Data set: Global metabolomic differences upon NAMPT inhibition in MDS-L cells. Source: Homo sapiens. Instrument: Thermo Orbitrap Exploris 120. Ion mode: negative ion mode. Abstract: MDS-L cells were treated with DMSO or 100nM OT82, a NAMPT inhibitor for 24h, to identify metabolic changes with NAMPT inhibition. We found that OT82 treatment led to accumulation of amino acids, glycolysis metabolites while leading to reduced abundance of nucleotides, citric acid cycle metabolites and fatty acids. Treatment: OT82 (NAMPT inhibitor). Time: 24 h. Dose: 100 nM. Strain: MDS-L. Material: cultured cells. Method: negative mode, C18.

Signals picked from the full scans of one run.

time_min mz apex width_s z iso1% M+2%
2.36 173.046 7.1e5 4 - - -
2.36 165.041 5.6e5 1 - - -
2.36 199.170 4.3e5 3 - - -
2.37 747.518 4.9e5 15 1 45 -
2.39 112.986 1.9e6 83 - - -
2.39 123.902 7.9e5 9 - - -
2.40 126.965 1.1e6 19 - - -
2.40 366.221 6.7e5 2 - - -
2.41 509.362 1.7e6 92 1 31 38
2.41 205.160 7.6e6 2 1 17 -
2.41 65.015 9.9e5 5 - - -
2.41 173.046 7.3e5 5 1 10 -
2.41 366.222 6.5e5 6 - - -
2.42 78.919 6.0e5 8 - - -
2.44 78.919 6.4e5 12 - - -
2.44 199.170 2.3e6 1 1 13 -
2.44 529.466 1.0e6 1 1 37 -
2.45 299.259 4.4e5 2 1 20 -
2.48 80.917 6.2e5 4 - - -
2.51 65.015 6.1e5 4 1 8 -
2.52 173.046 7.1e5 6 - - -
2.52 213.186 4.4e5 2 1 17 -
2.53 564.344 4.6e5 1 1 34 -
2.55 536.381 5.5e5 78 - - -
2.59 698.287 5.6e5 2 1 39 -
2.59 587.339 4.8e5 35 - - -
2.59 695.312 2.5e6 2 1 35 8
2.59 671.268 6.8e5 2 1 30 36
2.59 753.227 5.0e5 2 1 44 12
2.59 681.296 4.4e5 2 1 40 7
2.60 327.233 9.6e5 2 1 23 -
2.60 173.046 7.0e5 3 - - -
2.64 78.919 6.1e5 2 - - -
2.66 123.902 6.2e5 2 - - -
2.67 78.919 6.6e5 4 - - -
2.68 173.046 6.4e5 4 - - -
2.69 80.917 6.1e5 7 - - -
2.69 303.233 1.1e6 1 1 22 -
2.69 227.202 3.3e6 2 1 15 -
2.69 557.497 1.2e6 2 1 36 5
2.69 123.902 6.1e5 7 - - -
2.70 159.939 4.7e5 22 - - -
2.72 329.249 6.7e5 2 1 29 -
2.73 80.917 5.7e5 1 - - -
2.73 78.919 5.6e5 2 - - -
2.74 253.217 1.4e6 3 1 18 -
2.77 65.015 3.0e6 1 1 5 -
2.77 372.294 8.9e5 1 1 23 -
2.77 118.933 5.1e5 16 - - -
2.81 241.217 1.0e6 2 1 19 -
2.81 173.046 6.8e5 9 - - -
2.82 80.917 6.9e5 9 - - -
2.82 123.902 6.4e5 11 - - -
2.86 65.015 8.6e5 9 - - -
2.86 173.046 6.4e5 3 - - -
2.86 241.217 1.1e6 2 - - -
2.87 78.919 5.8e5 2 - - -
2.91 173.046 6.6e5 31 - - -
2.94 80.917 6.9e5 41 - - -
2.96 267.233 4.6e5 2 1 16 -
2.97 136.892 4.4e5 3 - - -
3.02 78.919 6.4e5 11 - - -
3.05 161.914 5.6e5 10 - - -
3.06 585.528 3.5e6 3 1 36 7
3.07 255.233 2.4e7 2 1 17 1
3.07 337.236 9.4e5 3 - - -
3.07 351.221 8.9e5 2 1 19 5
3.10 281.249 4.5e6 2 1 19 2
3.10 611.544 6.2e5 2 1 48 -
3.10 78.919 5.8e5 2 - - -
3.14 161.914 6.2e5 7 - - -
3.14 78.919 5.8e5 3 - - -
3.25 161.914 6.2e5 5 - - -
3.27 65.015 5.9e5 12 - - -
3.27 78.919 6.2e5 16 - - -
3.32 269.249 5.0e5 2 1 17 -
3.47 295.264 4.3e5 2 1 19 -
3.50 78.919 5.9e5 6 - - -
3.54 161.914 8.3e5 19 - - -
3.54 65.015 4.6e5 8 - - -
3.57 78.919 5.7e5 3 - - -
3.60 112.986 1.1e6 3 - - -
3.61 161.914 6.9e5 3 - - -
3.62 135.895 4.9e5 7 - - -
3.64 283.264 1.4e7 3 1 20 1
3.64 613.560 9.2e5 3 1 41 8
3.64 379.252 5.9e5 3 1 20 -
3.65 134.895 4.8e6 11 - - -
3.65 135.895 5.2e5 6 - - -
3.65 99.926 5.2e5 4 - - -
3.65 136.892 1.5e6 12 - - -
3.66 161.914 6.6e5 1 - - -
3.67 99.926 4.8e5 2 - - -
3.67 275.054 4.5e5 16 - - -
3.70 112.986 6.9e5 2 - - -
3.71 158.939 1.1e7 16 1 3 1
3.71 216.854 3.9e6 12 - - -
3.71 159.939 1.4e6 15 1 10 -
3.71 341.174 6.8e5 18 1 11 39
3.71 99.926 5.6e5 1 - - -
3.71 156.945 5.5e5 16 - - -
3.71 217.854 9.3e5 12 - - -
3.71 256.846 7.5e5 12 - - -
3.72 87.009 5.4e5 7 1 6 -
3.73 117.929 1.4e7 12 1 8 -
3.74 116.928 1.2e8 12 - - -
3.74 114.934 6.6e6 12 - - -
3.74 118.927 3.8e6 12 - - -
3.74 533.406 1.6e6 5 1 30 7
3.74 101.024 1.1e6 2 1 5 -
3.74 239.078 1.0e6 16 1 9 9
3.74 112.986 9.9e5 5 - - -
3.74 305.197 8.7e5 4 1 12 10
3.74 376.297 7.2e5 3 - - -
3.74 87.009 6.7e5 2 - - -
3.74 173.046 6.6e5 21 - - -
3.74 329.288 5.8e5 2 1 15 -
3.75 88.004 1.8e6 2 - - -
3.75 365.218 8.9e5 5 1 15 8
3.75 221.121 8.0e5 6 1 15 -
3.75 231.087 6.7e5 3 1 11 -
3.75 215.092 6.3e5 3 1 10 -
3.75 159.066 6.2e5 3 1 7 -
3.75 128.035 2.7e6 1 - - -
3.75 103.040 2.2e6 3 - - -
3.75 155.002 9.8e5 3 - - -
3.75 887.565 4.4e5 2 1 47 18
3.76 375.294 3.7e6 3 - - -
3.76 160.936 1.4e6 2 - - -
3.76 255.233 5.6e5 13 1 18 -
3.76 519.391 6.8e5 2 1 37 -
3.77 145.051 5.4e5 4 1 6 -
3.77 722.513 4.5e5 3 1 37 -
3.78 89.024 1.1e6 3 1 4 -
3.78 478.390 6.6e5 2 1 29 -
3.79 141.017 9.5e6 4 1 4 1
3.79 127.001 2.5e6 3 1 3 -
3.79 132.868 2.3e6 2 - - -
3.79 134.865 1.4e6 2 - - -
3.79 234.976 1.3e6 1 - - -
3.79 235.974 9.9e5 2 1 8 -
3.79 136.863 5.2e5 2 - - -
3.79 146.966 4.9e5 2 - - -
3.79 236.971 4.5e5 2 - - -
3.79 223.798 2.0e6 1 - - -
3.79 221.801 1.3e6 1 - - -
3.79 247.843 1.1e6 1 - - -
3.79 245.845 1.1e6 1 - - -
3.79 225.796 9.4e5 1 - - -
3.79 214.833 8.0e5 1 - - -
3.79 171.103 5.4e5 1 1 7 -
3.79 125.900 5.1e5 3 - - -
3.79 249.841 4.5e5 1 - - -
3.80 123.902 1.5e6 3 - - -
3.80 276.875 1.2e6 1 - - -
3.80 196.902 1.2e6 2 - - -
3.80 212.835 8.7e5 1 - - -
3.80 147.947 6.5e5 2 - - -
3.80 200.893 5.1e5 1 - - -
3.80 236.879 4.9e5 1 - - -
3.81 96.960 8.6e5 2 - - -
3.82 114.936 6.9e5 6 - - -
3.82 257.176 4.9e5 2 1 16 -
3.83 130.931 6.1e5 4 - - -
3.84 65.015 9.5e5 9 1 5 -
3.86 134.895 1.3e6 15 - - -
3.89 96.970 2.1e6 22 - - -
3.89 195.906 6.5e5 22 - - -
3.90 194.906 4.0e6 25 - - -
3.93 196.895 5.5e5 17 - - -
4.00 216.854 1.0e6 16 - - -
4.01 294.831 6.0e5 12 1 29 -
